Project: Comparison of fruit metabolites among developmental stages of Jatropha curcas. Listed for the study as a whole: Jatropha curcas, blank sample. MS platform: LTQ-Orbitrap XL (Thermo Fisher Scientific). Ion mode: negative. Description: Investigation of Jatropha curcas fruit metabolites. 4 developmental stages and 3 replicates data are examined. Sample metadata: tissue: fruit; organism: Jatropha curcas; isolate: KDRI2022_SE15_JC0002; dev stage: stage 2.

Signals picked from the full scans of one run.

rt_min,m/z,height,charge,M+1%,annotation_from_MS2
24.55,1161.087,1.2e6,1,55,
24.70,263.019,7.5e6,1,12,
24.82,493.228,1.4e6,1,23,
24.87,161.045,2.3e6,-,-,
24.96,179.056,6.5e6,-,-,
25.02,161.045,2.4e6,-,-,
25.17,179.056,6.4e6,-,-,
25.17,697.139,1.4e6,1,40,
25.49,475.217,2.0e6,1,20,
25.61,161.045,2.3e6,-,-,
25.73,415.102,2.2e6,1,20,
25.76,179.056,6.5e6,-,-,
25.85,493.227,7.1e6,1,21,
25.87,551.102,3.9e6,1,23,
25.93,179.056,6.3e6,-,-,
26.17,493.227,4.6e6,1,20,
26.32,162.953,1.3e6,-,-,
26.35,489.269,2.8e6,1,21,
26.35,160.956,2.3e6,-,-,
26.49,161.045,2.2e6,-,-,
26.64,179.056,6.0e6,-,-,
26.93,349.105,1.1e6,-,-,
27.05,179.056,6.1e6,-,-,
27.32,161.045,2.3e6,-,-,
27.32,227.128,1.3e6,1,11,
27.46,162.953,1.4e6,-,-,
27.85,162.953,1.3e6,-,-,
27.93,160.956,2.2e6,-,-,
27.93,162.953,1.5e6,-,-,
28.20,179.056,6.8e6,-,-,
28.55,294.981,1.5e6,1,6,
28.58,230.986,1.6e6,1,4,
28.64,179.056,6.2e6,-,-,
28.99,285.040,1.7e6,1,15,
29.14,875.324,1.2e6,-,-,
29.41,160.956,2.4e6,-,-,
29.44,179.056,6.0e6,-,-,
29.52,459.222,1.8e6,1,18,
29.61,179.056,5.8e6,-,-,
29.61,161.045,1.8e6,-,-,
29.75,655.441,2.0e6,-,-,
30.00,327.217,5.8e7,1,19,
30.00,655.441,1.9e7,1,38,
30.00,676.325,5.7e6,1,33,
30.00,363.193,3.1e6,1,17,
30.00,547.186,2.9e6,1,24,
30.00,390.212,1.2e6,1,17,
30.03,479.227,1.6e6,1,23,
30.46,179.056,5.6e6,-,-,
30.46,1259.270,1.1e6,1,62,
30.52,160.956,2.5e6,-,-,
30.52,162.953,1.6e6,-,-,
30.72,978.409,4.0e6,1,49,
30.72,932.403,1.5e6,1,48,
30.78,179.056,5.8e6,-,-,
30.81,161.045,1.7e6,-,-,
30.92,433.235,1.4e7,1,22,
30.98,479.227,4.0e6,1,20,
31.09,179.056,5.5e6,-,-,
31.31,329.232,2.7e7,1,19,
31.31,659.472,2.7e6,1,36,
31.31,763.475,2.4e6,1,41,
31.31,678.341,2.0e6,1,34,
31.31,549.201,1.1e6,1,27,
31.70,179.056,5.0e6,-,-,
31.76,179.056,5.7e6,-,-,
31.99,179.056,5.7e6,-,-,
31.99,344.978,1.2e6,1,5,
32.34,179.056,5.5e6,-,-,
32.45,162.953,1.8e6,-,-,
32.60,251.092,2.4e6,1,11,
32.65,160.956,2.8e6,-,-,
32.71,325.201,1.8e6,1,22,
33.03,179.056,5.5e6,-,-,
33.12,160.956,2.5e6,-,-,
33.15,445.198,3.5e6,1,17,
33.21,160.956,2.6e6,-,-,
33.27,179.056,6.0e6,-,-,
33.50,507.271,1.1e6,-,-,
33.98,341.232,3.8e6,1,15,
34.15,162.953,1.7e6,1,7,
34.18,160.956,2.8e6,-,-,
34.24,179.056,5.0e6,-,-,
34.36,327.217,2.7e6,1,15,
34.65,447.214,3.3e6,1,19,
34.89,160.956,2.8e6,-,-,
34.89,162.953,1.7e6,-,-,
34.98,179.056,5.5e6,-,-,
35.04,160.956,2.9e6,1,6,
35.09,225.061,8.8e6,-,-,
35.44,343.248,1.2e6,1,19,
35.47,434.238,1.9e6,-,-,
35.59,433.234,8.8e6,-,-,
36.05,225.061,6.5e6,-,-,
36.05,179.056,4.7e6,-,-,
36.05,162.953,1.9e6,-,-,
36.26,207.059,1.9e6,1,9,
36.29,309.206,3.5e6,1,17,
36.44,721.362,1.4e7,1,35,
36.59,179.056,4.1e6,-,-,
36.67,449.229,2.9e6,1,19,
36.73,251.070,3.3e7,1,18,
36.73,600.179,1.5e6,1,29,
36.73,287.047,1.1e6,1,16,
36.75,503.148,6.2e6,1,33,
36.84,461.216,1.8e6,1,28,
36.89,801.463,6.0e6,1,34,
36.98,1115.598,1.8e6,-,-,
37.00,765.486,6.2e7,1,43,
37.00,811.491,3.6e7,1,44,
37.00,721.460,5.8e6,1,33,
37.00,985.455,5.4e6,1,44,
37.08,1114.595,3.2e6,-,-,
37.08,988.455,1.4e6,1,30,
37.14,721.364,2.6e6,1,32,
37.14,828.481,1.6e6,-,-,
37.14,803.459,1.4e6,-,-,
37.17,179.056,3.5e6,-,-,
37.35,433.235,1.6e6,1,22,
37.40,309.206,1.4e7,1,18,
37.61,540.329,1.1e6,1,24,
37.73,179.056,4.7e6,-,-,
37.78,179.056,3.3e6,-,-,
37.81,160.956,3.2e6,-,-,
37.81,162.953,2.2e6,-,-,
37.87,474.261,8.5e6,1,23,
37.96,311.222,1.3e6,1,16,
38.02,461.217,2.2e6,1,26,
38.05,411.238,2.3e6,1,21,
38.19,518.250,5.5e6,1,21,
38.37,309.206,2.2e6,-,-,
38.58,474.261,2.1e6,1,23,
38.61,723.379,2.0e6,1,39,
38.64,445.235,1.8e6,1,21,
38.72,593.271,9.0e6,1,24,
38.72,225.061,5.5e6,-,-,
38.99,413.253,2.2e6,1,20,
39.10,179.056,3.3e6,-,-,
39.25,311.222,9.6e6,1,18,
39.25,463.232,1.4e6,1,26,
39.45,225.061,4.5e6,-,-,
39.54,309.206,1.3e7,1,20,
39.74,218.962,6.0e6,-,-,
39.74,160.956,3.4e6,-,-,
39.74,179.056,3.2e6,-,-,
39.77,162.953,2.1e6,-,-,
39.83,160.956,3.3e6,-,-,
40.04,309.206,5.0e6,1,16,
40.16,908.543,1.3e7,1,43,
40.16,862.538,1.8e6,1,44,
40.19,898.515,2.8e6,1,42,
40.19,832.528,1.3e6,1,48,
40.19,1211.647,1.1e6,1,75,
40.28,311.222,1.5e6,1,17,
40.46,160.956,3.3e6,-,-,
40.46,162.953,2.0e6,-,-,
40.49,476.277,8.5e6,1,22,
40.60,527.284,4.3e6,1,24,
40.63,562.313,5.2e6,1,26,
40.72,160.956,3.2e6,-,-,
40.72,445.222,1.2e6,1,27,
40.81,559.310,3.6e6,1,24,
40.81,415.269,1.6e6,1,22,
40.95,483.271,1.5e7,1,23,
40.95,162.953,2.2e6,-,-,
41.15,311.222,9.2e6,1,18,
41.23,520.266,3.9e6,1,21,
41.29,577.267,1.2e7,1,28,
41.34,476.277,1.8e6,1,23,
41.43,559.311,1.5e6,1,29,
41.55,291.196,5.1e6,1,19,
41.55,583.398,1.3e6,1,34,
41.58,162.953,2.3e6,-,-,
41.61,160.956,3.6e6,-,-,C6H3Cl2O-
41.61,311.222,1.5e6,1,16,
41.75,409.235,1.5e6,1,18,
41.78,293.211,8.0e6,1,18,
41.93,311.222,1.9e6,1,17,
42.04,293.211,8.0e6,1,18,
42.19,309.206,4.9e6,1,18,
42.19,291.196,2.0e6,1,19,
42.37,595.286,4.9e6,1,26,
42.43,485.274,3.8e6,1,23,
42.63,162.953,2.3e6,-,-,
42.69,160.956,3.6e6,-,-,
43.02,485.274,3.7e6,1,24,
43.05,529.300,2.9e6,1,25,
43.16,160.956,3.5e6,-,-,
43.61,160.956,3.6e6,-,-,
43.63,162.953,2.3e6,-,-,
43.78,719.484,1.3e6,-,-,
43.87,295.227,6.0e6,1,17,
43.90,749.531,1.5e6,-,-,
44.19,452.277,1.5e6,1,23,
44.22,311.222,1.9e6,1,19,
44.52,160.956,3.9e6,-,-,
44.64,409.235,5.7e6,1,18,
44.66,483.271,1.1e6,-,-,
44.78,435.250,2.0e6,1,20,
44.84,160.956,3.6e6,-,-,
45.11,564.328,3.7e6,1,25,
45.23,160.956,3.5e6,-,-,
45.37,505.255,1.2e6,1,25,
45.52,162.953,2.4e6,-,-,
45.67,160.956,3.7e6,-,-,
45.67,265.147,1.8e6,1,12,
45.96,1178.427,1.1e6,-,-,
45.99,160.956,4.0e6,-,-,
46.05,162.953,2.6e6,-,-,
46.31,780.327,2.8e6,1,38,
46.33,431.219,4.9e7,1,23,
46.33,863.445,9.5e6,1,45,
46.33,152.995,4.1e6,1,3,
46.33,1295.672,1.4e6,1,66,
46.33,651.188,1.1e6,-,-,
46.62,297.152,1.3e6,1,14,
46.71,160.956,3.1e6,-,-,
47.14,160.956,3.7e6,-,-,
47.41,218.961,5.6e6,-,-,
47.61,160.956,4.0e6,-,-,
47.61,697.210,1.5e6,1,34,
47.88,160.956,4.0e6,-,-,
48.08,395.243,1.2e6,1,20,
48.17,431.219,9.1e6,1,21,
48.20,780.328,1.1e6,1,39,
48.46,162.953,2.6e6,-,-,
48.93,311.168,2.5e6,1,16,
49.05,555.282,5.5e6,1,21,
49.31,160.956,3.8e6,-,-,
49.90,311.168,2.7e6,-,-,
49.93,160.956,4.1e6,-,-,
50.14,677.547,3.9e6,-,-,
50.38,218.962,6.9e6,1,7,
50.38,687.576,6.8e6,1,38,
50.38,160.956,5.9e6,1,6,
50.38,348.101,5.9e6,1,14,
50.38,207.059,2.5e6,1,10,
50.77,678.551,1.5e6,-,-,
51.19,160.956,3.7e6,-,-,
51.43,311.168,2.5e6,1,17,
51.55,160.956,4.0e6,-,-,
51.85,160.956,4.1e6,-,-,
51.85,162.953,2.8e6,-,-,
52.18,1178.427,1.9e6,-,-,
52.64,160.956,4.4e6,-,-,
52.64,761.595,2.0e6,1,47,
52.67,990.680,3.9e6,1,61,
52.67,162.953,2.9e6,-,-,
52.67,751.566,2.1e6,1,45,
52.67,861.540,1.7e6,1,54,
52.67,1064.698,1.4e6,1,73,
52.67,679.544,1.3e6,-,-,
52.97,162.953,2.3e6,-,-,
53.85,160.956,3.4e6,-,-,
54.58,160.956,3.8e6,-,-,
54.88,160.956,3.5e6,-,-,
55.28,160.956,3.7e6,-,-,
55.52,160.956,3.7e6,-,-,
55.91,160.956,3.5e6,-,-,
56.55,160.956,3.5e6,-,-,
